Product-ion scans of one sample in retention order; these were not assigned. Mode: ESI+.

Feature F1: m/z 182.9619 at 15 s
162.994 ... 100, 134.999 ... 83, 153.010 ... 55, 172.978 ... 13, 116.988 ... 8, 144.983 ... 7, 105.003 ... 3, 181.004 ... 2, 158.015 ... 2, 98.977 ... 2, 176.026 ... 2, 154.966 ... 1, 123.014 ... 1, 86.993 ... 1

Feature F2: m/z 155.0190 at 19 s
131.019 ... 100, 119.019 ... 37, 155.019 ... 26, 149.030 ... 16, 113.008 ... 16, 101.009 ... 11, 132.019 ... 8, 133.035 ... 7, 100.024 ... 7, 145.035 ... 5, 137.029 ... 5, 105.003 ... 4, 147.050 ... 3, 77.009 ... 3

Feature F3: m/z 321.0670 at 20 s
219.035 ... 100, 201.025 ... 61, 231.035 ... 25, 213.025 ... 21, 249.046 ... 10, 321.069 ... 9, 173.030 ... 9, 155.019 ... 6, 261.046 ... 4, 242.051 ... 3, 161.030 ... 3, 237.046 ... 3, 185.030 ... 3, 143.019 ... 2

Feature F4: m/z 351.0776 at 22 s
231.036 ... 100, 191.040 ... 45, 203.040 ... 41, 173.030 ... 37, 249.048 ... 31, 143.019 ... 22, 243.035 ... 21, 185.030 ... 20, 161.030 ... 20, 231.072 ... 17, 215.040 ... 16, 155.019 ... 15, 261.046 ... 14, 189.024 ... 11

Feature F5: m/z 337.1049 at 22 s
217.002 ... 100, 174.991 ... 70, 193.002 ... 66, 337.106 ... 54, 235.012 ... 27, 217.020 ... 22, 247.013 ... 13, 156.981 ... 10, 217.038 ... 9, 217.092 ... 8, 173.030 ... 7, 145.035 ... 7, 189.008 ... 7, 170.996 ... 6

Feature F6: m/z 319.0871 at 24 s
217.056 ... 100, 199.045 ... 69, 229.056 ... 24, 211.045 ... 17, 247.067 ... 10, 173.066 ... 10, 175.045 ... 6, 173.030 ... 5, 240.071 ... 5, 155.019 ... 5, 157.035 ... 4, 259.067 ... 3, 185.066 ... 3, 235.066 ... 2

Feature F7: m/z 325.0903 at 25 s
325.090 ... 100, 85.029 ... 10, 193.080 ... 9, 192.077 ... 9, 307.129 ... 8, 201.062 ... 5, 122.071 ... 5, 238.036 ... 5, 243.863 ... 5, 151.933 ... 4

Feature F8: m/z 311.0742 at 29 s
311.074 ... 100, 70.065 ... 8, 149.021 ... 7, 112.087 ... 6, 293.151 ... 5, 276.823 ... 5, 296.914 ... 5, 54.042 ... 5, 97.982 ... 4, 79.900 ... 4, 81.994 ... 4

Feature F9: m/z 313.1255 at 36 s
313.127 ... 100, 215.059 ... 16, 233.070 ... 11, 70.065 ... 8, 187.028 ... 7, 152.172 ... 7, 295.165 ... 6, 175.826 ... 6, 112.087 ... 6, 65.999 ... 5

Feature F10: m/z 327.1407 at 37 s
327.143 ... 100, 70.065 ... 17, 187.028 ... 13, 309.131 ... 12, 142.047 ... 7, 89.060 ... 7, 201.185 ... 7, 212.792 ... 7, 90.028 ... 6, 72.954 ... 6

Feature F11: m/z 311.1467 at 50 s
311.147 ... 100, 265.039 ... 17, 181.084 ... 15, 283.048 ... 12, 70.066 ... 12, 112.087 ... 11, 306.250 ... 7, 120.059 ... 7, 198.939 ... 7, 54.024 ... 5

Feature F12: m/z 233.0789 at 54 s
233.079 ... 100, 215.060 ... 13, 215.089 ... 11, 204.933 ... 10, 62.982 ... 8, 84.960 ... 7, 174.793 ... 7, 176.938 ... 7, 160.178 ... 6, 175.850 ... 6, 120.911 ... 6, 109.065 ... 5, 69.907 ... 5, 135.828 ... 5

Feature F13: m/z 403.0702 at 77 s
239.023 ... 100, 257.034 ... 83, 221.013 ... 14, 403.070 ... 10, 203.001 ... 4, 244.183 ... 4, 256.203 ... 4, 86.980 ... 4, 196.023 ... 3, 151.882 ... 3, 170.211 ... 3, 58.988 ... 3

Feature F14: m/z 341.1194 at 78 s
341.119 ... 100, 323.147 ... 6, 51.081 ... 3

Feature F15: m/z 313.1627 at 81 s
313.163 ... 100, 151.039 ... 11, 239.024 ... 9, 70.066 ... 7, 193.874 ... 5

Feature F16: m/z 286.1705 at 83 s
286.171 ... 100, 244.975 ... 25, 227.029 ... 8, 185.019 ... 8, 202.982 ... 8, 268.158 ... 8, 171.050 ... 5, 125.907 ... 4

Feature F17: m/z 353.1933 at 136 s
353.195 ... 100, 70.066 ... 9, 335.183 ... 8, 335.145 ... 8, 89.060 ... 5, 289.735 ... 4, 112.087 ... 4, 84.081 ... 4

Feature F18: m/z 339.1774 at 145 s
339.179 ... 100, 324.083 ... 5, 321.131 ... 5, 321.167 ... 3, 181.050 ... 3, 251.089 ... 2, 99.044 ... 2, 320.283 ... 2, 221.176 ... 2, 277.180 ... 2, 306.846 ... 1, 61.906 ... 1

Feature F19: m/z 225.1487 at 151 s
207.138 ... 100, 225.147 ... 69, 99.044 ... 60, 95.049 ... 50, 149.096 ... 50, 123.080 ... 45, 111.081 ... 36, 71.050 ... 32, 107.086 ... 28, 109.065 ... 28, 137.096 ... 26, 119.086 ... 26, 189.128 ... 26, 121.101 ... 25

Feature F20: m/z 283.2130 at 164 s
70.066 ... 100, 112.087 ... 72, 283.213 ... 19, 265.121 ... 1, 211.076 ... 1

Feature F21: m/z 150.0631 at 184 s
150.063 ... 100, 106.037 ... 73, 105.033 ... 21, 96.052 ... 2, 95.049 ... 1

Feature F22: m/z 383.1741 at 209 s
247.086 ... 100, 229.075 ... 47, 203.096 ... 22, 383.172 ... 20, 123.042 ... 10, 265.097 ... 7, 221.106 ... 6, 270.102 ... 4, 185.085 ... 4, 99.044 ... 3, 365.194 ... 3, 211.065 ... 3, 56.965 ... 3, 93.070 ... 2

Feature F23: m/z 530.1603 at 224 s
163.076 ... 100, 105.034 ... 38, 180.102 ... 22, 311.058 ... 21, 316.003 ... 18, 253.017 ... 10, 414.075 ... 8, 293.049 ... 7, 89.060 ... 6, 240.056 ... 6, 355.263 ... 5, 133.087 ... 5, 124.883 ... 4

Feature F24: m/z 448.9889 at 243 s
263.071 ... 100, 276.079 ... 97, 235.076 ... 97, 307.061 ... 59, 248.084 ... 55, 322.084 ... 54, 171.044 ... 22, 275.071 ... 14, 233.059 ... 13, 137.058 ... 12, 277.086 ... 12, 448.992 ... 11, 193.121 ... 10, 261.055 ... 10

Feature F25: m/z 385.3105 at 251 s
385.314 ... 100, 149.060 ... 62, 105.034 ... 31, 95.086 ... 30, 85.029 ... 26, 81.070 ... 25, 129.091 ... 24, 349.289 ... 22, 107.086 ... 22, 159.117 ... 21, 145.101 ... 21, 133.101 ... 20, 109.101 ... 20, 135.117 ... 19

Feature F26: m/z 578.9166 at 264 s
265.050 ... 100, 372.822 ... 79, 147.044 ... 61, 391.955 ... 30, 189.091 ... 14, 237.055 ... 9, 390.948 ... 5, 560.907 ... 4, 161.096 ... 3, 59.050 ... 3, 55.055 ... 2, 217.923 ... 2, 219.055 ... 2, 187.076 ... 2

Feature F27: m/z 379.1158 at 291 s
338.108 ... 100, 379.116 ... 22, 337.104 ... 13, 105.034 ... 10, 149.060 ... 7, 95.086 ... 3, 106.037 ... 3, 257.079 ... 3, 107.085 ... 3, 207.054 ... 2, 221.065 ... 2, 125.096 ... 2, 93.070 ... 2, 209.118 ... 2

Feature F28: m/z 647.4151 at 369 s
585.412 ... 100, 100.076 ... 90, 89.060 ... 78, 416.417 ... 56, 203.051 ... 52, 330.731 ... 47, 345.821 ... 46, 259.914 ... 44, 109.102 ... 43, 519.141 ... 42, 292.276 ... 39, 81.070 ... 39, 200.021 ... 39

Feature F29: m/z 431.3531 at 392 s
431.355 ... 100, 81.070 ... 92, 95.086 ... 54, 275.274 ... 42, 135.117 ... 40, 163.148 ... 32, 109.101 ... 31, 71.086 ... 31, 413.340 ... 30, 121.101 ... 29, 69.070 ... 29, 385.349 ... 26, 107.086 ... 26, 367.337 ... 26

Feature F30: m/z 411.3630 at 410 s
411.366 ... 100, 81.070 ... 35, 393.353 ... 33, 95.086 ... 32, 83.086 ... 31, 161.133 ... 28, 69.070 ... 19, 109.101 ... 18, 147.117 ... 17, 57.070 ... 15, 157.101 ... 13, 97.101 ... 13, 159.117 ... 12, 133.101 ... 12

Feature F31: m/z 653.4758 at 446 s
653.476 ... 100, 319.225 ... 23, 375.251 ... 14, 81.070 ... 13, 57.070 ... 11, 633.741 ... 9, 271.822 ... 9, 125.096 ... 7, 59.050 ... 6

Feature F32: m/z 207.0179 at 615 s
115.964 ... 100, 133.975 ... 41, 184.002 ... 15, 165.991 ... 8, 156.991 ... 6, 116.972 ... 5, 142.975 ... 2, 138.980 ... 1, 207.018 ... 1, 102.956 ... 1, 84.946 ... 1, 74.938 ... 1

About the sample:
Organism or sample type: Homo sapiens
MS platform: Q Exactive
Preparation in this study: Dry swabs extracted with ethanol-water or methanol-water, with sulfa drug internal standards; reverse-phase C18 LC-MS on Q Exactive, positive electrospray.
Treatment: bacteriophage therapy with antibiotics
Time: day 2
Material: feces swab
Extract: ethanol-water (9:1)
Clinical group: Staphylococcus aureus device infection
Method: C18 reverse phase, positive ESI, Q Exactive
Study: Bacteriophage
MassIVE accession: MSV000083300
